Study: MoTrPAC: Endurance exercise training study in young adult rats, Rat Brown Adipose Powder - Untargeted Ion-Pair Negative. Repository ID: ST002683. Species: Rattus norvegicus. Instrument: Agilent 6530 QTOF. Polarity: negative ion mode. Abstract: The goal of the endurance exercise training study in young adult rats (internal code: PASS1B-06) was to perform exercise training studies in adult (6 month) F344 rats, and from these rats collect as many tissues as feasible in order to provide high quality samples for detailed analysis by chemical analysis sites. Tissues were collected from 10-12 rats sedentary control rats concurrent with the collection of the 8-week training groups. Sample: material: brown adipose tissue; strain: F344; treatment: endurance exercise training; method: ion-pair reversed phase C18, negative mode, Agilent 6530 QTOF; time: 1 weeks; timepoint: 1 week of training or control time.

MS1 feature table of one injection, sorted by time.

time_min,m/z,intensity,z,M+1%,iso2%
17.12,936.518,3.8e3,-,-,-
17.12,572.311,3.6e3,1,50,30
17.12,833.545,2.7e3,-,-,-
17.13,615.535,3.4e3,1,47,-
17.13,593.552,2.8e3,1,50,-
17.15,394.258,8.1e3,1,24,-
17.15,391.284,8.0e3,1,26,-
17.15,545.282,2.0e3,-,-,-
17.17,835.544,6.7e3,1,50,-
17.17,977.911,4.9e3,1,84,48
17.17,957.638,4.1e3,-,-,-
17.17,832.569,3.2e3,-,-,-
17.17,668.405,3.1e3,-,-,-
17.17,605.406,2.3e3,-,-,-
17.20,1190.446,3.7e3,-,-,-
17.22,383.316,2.7e3,-,-,-
17.22,877.553,2.2e3,-,-,-
17.23,409.311,8.7e3,1,41,-
17.23,780.548,3.6e3,1,60,-
17.25,844.563,3.6e3,-,-,-
17.27,880.632,7.9e3,-,-,-
17.27,945.492,3.6e3,-,-,-
17.27,1017.605,2.2e3,-,-,-
17.27,946.540,2.1e3,-,-,-
17.28,861.566,5.1e3,-,-,-
17.28,373.310,3.2e3,-,-,-
17.28,841.570,2.7e3,-,-,-
17.30,463.288,6.7e3,1,43,-
17.30,684.397,6.4e3,1,45,-
17.30,621.401,5.7e3,1,29,-
17.30,606.380,4.5e3,-,-,-
17.30,446.330,3.7e3,-,-,-
17.30,778.575,2.1e3,-,-,-
17.33,733.623,7.3e3,1,34,-
17.33,756.517,4.3e3,-,-,-
17.33,741.647,4.1e3,-,-,-
17.33,746.615,2.8e3,-,-,-
17.33,755.507,2.3e3,-,-,-
17.35,472.346,5.2e3,1,32,-
17.35,904.530,3.1e3,-,-,-
17.35,858.580,3.1e3,-,-,-
17.35,928.536,2.2e3,-,-,-
17.37,750.542,4.6e3,-,-,-
17.37,848.526,4.5e3,-,-,-
17.37,1016.605,2.7e3,-,-,-
17.37,401.328,2.4e3,-,-,-
17.37,819.631,2.4e3,-,-,-
17.37,820.632,2.3e3,-,-,-
17.38,856.570,4.6e3,-,-,-
17.38,1017.474,3.8e3,1,51,-
17.38,742.649,3.1e3,1,63,-
17.38,896.630,2.6e3,-,-,-
17.38,702.595,2.4e3,-,-,-
17.40,859.549,7.1e3,1,50,-
17.40,824.612,4.6e3,-,-,-
17.42,297.280,8.7e3,1,25,-
17.42,413.327,4.6e3,-,-,-
17.43,807.622,7.4e3,-,-,-
17.43,881.635,5.6e3,-,-,-
17.43,844.562,4.3e3,1,78,-
17.43,954.652,3.7e3,-,-,-
17.43,670.629,3.1e3,-,-,-
17.43,653.599,2.2e3,-,-,-
17.43,878.652,2.1e3,-,-,-
17.45,793.582,4.9e3,-,-,-
17.45,867.589,4.7e3,-,-,-
17.45,860.594,2.4e3,-,-,-
17.45,840.494,2.2e3,-,-,-
17.47,864.604,6.3e3,-,-,-
17.47,390.000,2.0e3,-,-,-
17.48,328.198,5.1e3,-,-,-
17.48,706.558,4.1e3,-,-,-
17.48,888.578,2.4e3,-,-,-
17.48,783.547,2.3e3,-,-,-
